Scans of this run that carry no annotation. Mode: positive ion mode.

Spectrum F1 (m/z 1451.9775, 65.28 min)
576.5691 = 24
577.6499 = 20
602.4820 = 38
603.5842 = 27
604.5709 = 38
849.4930 = 49
850.4963 = 48
851.6029 = 63
865.5735 = 28
875.2864 = 20
876.4471 = 100
877.4867 = 48
878.5527 = 46
1186.6039 = 15

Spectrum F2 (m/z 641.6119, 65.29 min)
258.3107 = 24
297.3308 = 100
309.3669 = 23
311.3499 = 22
315.3704 = 56
371.3193 = 69
622.3898 = 55

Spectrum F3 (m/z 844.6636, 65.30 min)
184.0785 = 100
348.6960 = 5
414.3862 = 3
520.4991 = 7
593.3761 = 6
649.4800 = 4
691.3838 = 4
771.8969 = 6
808.8030 = 8
810.0656 = 5
826.9341 = 8
827.5687 = 10
828.4698 = 4

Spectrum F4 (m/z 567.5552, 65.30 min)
127.1566 = 67
155.1575 = 65
183.2101 = 43
184.1857 = 96
199.1324 = 44
212.2173 = 52
239.2278 = 32
292.3452 = 85
293.2690 = 49
297.2696 = 42
298.2699 = 29
310.3394 = 100
311.3288 = 81
550.0226 = 28

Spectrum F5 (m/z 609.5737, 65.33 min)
95.0844 = 100
96.0878 = 27
97.1000 = 74
98.1038 = 11
109.0999 = 64
110.1031 = 22
111.1155 = 37
112.1191 = 8
123.1153 = 35
124.1183 = 12
125.1310 = 10
137.1311 = 16
268.2685 = 19
313.2694 = 20

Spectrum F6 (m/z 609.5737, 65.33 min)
249.9208 = 7
268.2896 = 11
269.3185 = 18
313.3906 = 36
323.2281 = 6
326.6725 = 6
339.3560 = 11
367.3389 = 22
496.3832 = 6
552.6326 = 16
553.4308 = 13
591.0703 = 14
591.6787 = 100
603.2919 = 10

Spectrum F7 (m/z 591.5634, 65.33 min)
95.0845 = 29
97.1002 = 100
107.0845 = 5
109.1000 = 23
111.1156 = 54
121.1000 = 9
123.1154 = 15
125.1310 = 11
135.1152 = 9
137.1307 = 6
149.1305 = 5
293.2804 = 6
297.2747 = 4
591.5632 = 32

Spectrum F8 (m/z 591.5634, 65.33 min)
135.0527 = 8
163.1393 = 7
177.1284 = 7
191.1043 = 8
205.1342 = 7
225.2489 = 7
233.2017 = 7
281.2501 = 32
293.2407 = 8
297.2656 = 10
317.2472 = 49
335.3002 = 100
349.1775 = 9
351.3836 = 7

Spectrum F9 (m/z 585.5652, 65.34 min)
136.8623 = 14
175.1671 = 14
226.9898 = 15
261.2878 = 48
291.3149 = 30
311.3692 = 28
361.3741 = 29
368.3017 = 12
375.4518 = 31
530.4099 = 98
550.2189 = 12
553.8961 = 15
567.6469 = 100
568.6215 = 68

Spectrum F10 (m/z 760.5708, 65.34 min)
184.0151 = 100

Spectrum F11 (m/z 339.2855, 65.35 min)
93.0689 = 4
95.0845 = 15
97.1001 = 11
107.0844 = 4
109.1000 = 10
111.1157 = 5
121.0998 = 13
123.1154 = 4
135.1152 = 13
149.1306 = 7
163.1462 = 3
247.2390 = 5
265.2494 = 6
339.2853 = 100

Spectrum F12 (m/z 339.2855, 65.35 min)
95.0985 = 26
97.0789 = 9
109.1425 = 18
111.1371 = 6
121.1367 = 15
123.0914 = 7
135.0836 = 24
149.1824 = 14
163.2050 = 8
165.1217 = 8
247.1989 = 36
247.8089 = 8
265.2570 = 100
321.3612 = 7

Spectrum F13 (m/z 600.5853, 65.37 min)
173.1798 = 21
201.1720 = 15
238.2478 = 14
245.2822 = 22
263.2893 = 78
264.2895 = 25
265.2470 = 58
319.3383 = 100
320.2863 = 36
335.3962 = 23
508.6567 = 18
509.6147 = 17
527.4461 = 48
594.1800 = 16

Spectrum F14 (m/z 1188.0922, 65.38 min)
431.2232 = 39
500.1065 = 55
523.3572 = 37
577.5834 = 41
875.7925 = 40
905.7076 = 46
1126.0259 = 46
1127.9629 = 48
1129.9482 = 35
1144.4913 = 39
1153.2471 = 34
1157.7765 = 32
1169.9396 = 67
1170.9924 = 100

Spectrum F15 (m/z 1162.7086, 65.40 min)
389.9205 = 20
652.4855 = 25
714.8998 = 24
804.9946 = 21
846.5277 = 28
909.6672 = 24
918.7659 = 33
977.9407 = 32
1022.7953 = 19
1101.7566 = 19
1117.1638 = 23
1120.2057 = 68
1145.2733 = 34
1146.2657 = 100

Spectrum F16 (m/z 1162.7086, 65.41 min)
501.7861 = 33
663.5378 = 22
687.9065 = 22
713.5601 = 23
727.7486 = 23
768.6802 = 39
814.6542 = 40
877.5090 = 22
894.7612 = 20
1057.8958 = 32
1065.1527 = 43
1144.1775 = 33
1145.2207 = 100
1146.0432 = 69

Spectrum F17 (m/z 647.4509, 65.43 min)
347.1814 = 6
385.2618 = 11
441.3426 = 100
591.4512 = 34

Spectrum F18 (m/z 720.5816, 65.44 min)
183.9850 = 100
579.3481 = 6
580.3972 = 8
593.3734 = 14
594.3591 = 17
702.6227 = 6

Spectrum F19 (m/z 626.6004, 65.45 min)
287.2474 = 15
339.3581 = 18
341.2282 = 11
369.3769 = 54
370.3995 = 36
567.3889 = 16
568.6740 = 21
570.4510 = 12
585.2448 = 14
590.5331 = 14
591.9497 = 25
608.5989 = 100
609.6529 = 68
619.4698 = 11

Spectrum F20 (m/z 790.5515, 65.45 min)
184.1058 = 100
463.2624 = 27
464.3426 = 82
506.4975 = 14
551.6525 = 15
561.6613 = 14
594.3180 = 12
607.8070 = 22
642.6589 = 13
644.6375 = 28
666.7916 = 24
731.5135 = 16
772.7935 = 13
778.3848 = 15

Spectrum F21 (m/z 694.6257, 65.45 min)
95.0845 = 24
97.1002 = 10
109.0999 = 14
111.1159 = 9
121.1002 = 13
135.1149 = 17
184.0709 = 100
185.0742 = 33
186.0748 = 10
292.2950 = 23
310.3061 = 46
311.2931 = 15
339.2865 = 23
395.3474 = 19

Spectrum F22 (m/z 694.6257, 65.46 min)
184.0379 = 12
310.3616 = 13
311.3182 = 29
339.3630 = 49
341.3544 = 20
395.3073 = 32
421.4612 = 11
423.4901 = 9
426.3782 = 17
658.8572 = 17
659.6884 = 91
676.5431 = 71
677.1641 = 15
677.8101 = 100

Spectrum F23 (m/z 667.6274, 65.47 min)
283.2371 = 4
311.2769 = 100
312.3431 = 78
356.3369 = 6
357.3979 = 4
607.5272 = 4
610.4310 = 3
611.6769 = 6
621.5823 = 4
631.7183 = 9
632.6546 = 7
648.2138 = 4
649.6575 = 39
650.6302 = 26

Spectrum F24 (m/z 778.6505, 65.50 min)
184.0328 = 100
185.0362 = 28
185.9912 = 9
392.3298 = 4
654.6718 = 40
760.6758 = 6

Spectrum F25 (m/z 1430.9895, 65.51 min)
495.1601 = 31
609.7605 = 100
840.5942 = 30
945.5170 = 43
980.8314 = 44
1148.8367 = 27
1158.0756 = 30
1178.7876 = 34
1244.1172 = 39
1339.3683 = 37
1374.9027 = 30
1395.2379 = 41
1399.0874 = 30
1413.5057 = 30

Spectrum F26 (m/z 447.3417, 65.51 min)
95.0845 = 5
149.0214 = 100
209.8395 = 3
238.9614 = 4
349.3608 = 12

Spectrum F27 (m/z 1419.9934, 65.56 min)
571.7845 = 25
824.8203 = 18
827.4149 = 36
845.5862 = 49
849.5115 = 20
853.5598 = 43
871.4707 = 100
873.3970 = 23
956.9381 = 39
1095.9004 = 20
1201.6774 = 30
1387.0883 = 22
1401.4521 = 64
1402.1184 = 41

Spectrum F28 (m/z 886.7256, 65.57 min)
184.0354 = 28
492.3499 = 22
525.2816 = 32
606.2555 = 60
742.7795 = 23
763.8702 = 24
780.5217 = 63
824.8912 = 36
826.8159 = 34
827.7540 = 100
829.0111 = 38
856.2134 = 27
868.2350 = 33
869.1115 = 66

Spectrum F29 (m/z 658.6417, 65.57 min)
252.2655 = 12
264.2653 = 100
280.2966 = 6
282.2756 = 21
292.2962 = 46
310.3064 = 9

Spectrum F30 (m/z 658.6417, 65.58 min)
264.2661 = 42
282.2857 = 5
292.2940 = 23
628.7287 = 19
640.6981 = 100

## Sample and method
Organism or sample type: Homo sapiens
Instrument: LTQ Orbitrap Velos
Study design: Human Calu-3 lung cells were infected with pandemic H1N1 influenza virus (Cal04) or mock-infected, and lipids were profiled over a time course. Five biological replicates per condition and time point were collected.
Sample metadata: extract: MPLEx chloroform/methanol, organic phase (lipids); treatment: pandemic H1N1 influenza virus (Cal04); time: 24 h; method: lipidomics LC-MS/MS, positive mode, C18 column, LTQ Orbitrap Velos; strain: Calu-3; material: cultured lung cells, lipid extract
Title: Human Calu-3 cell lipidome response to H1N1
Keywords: omics, lipidomics, H7N9
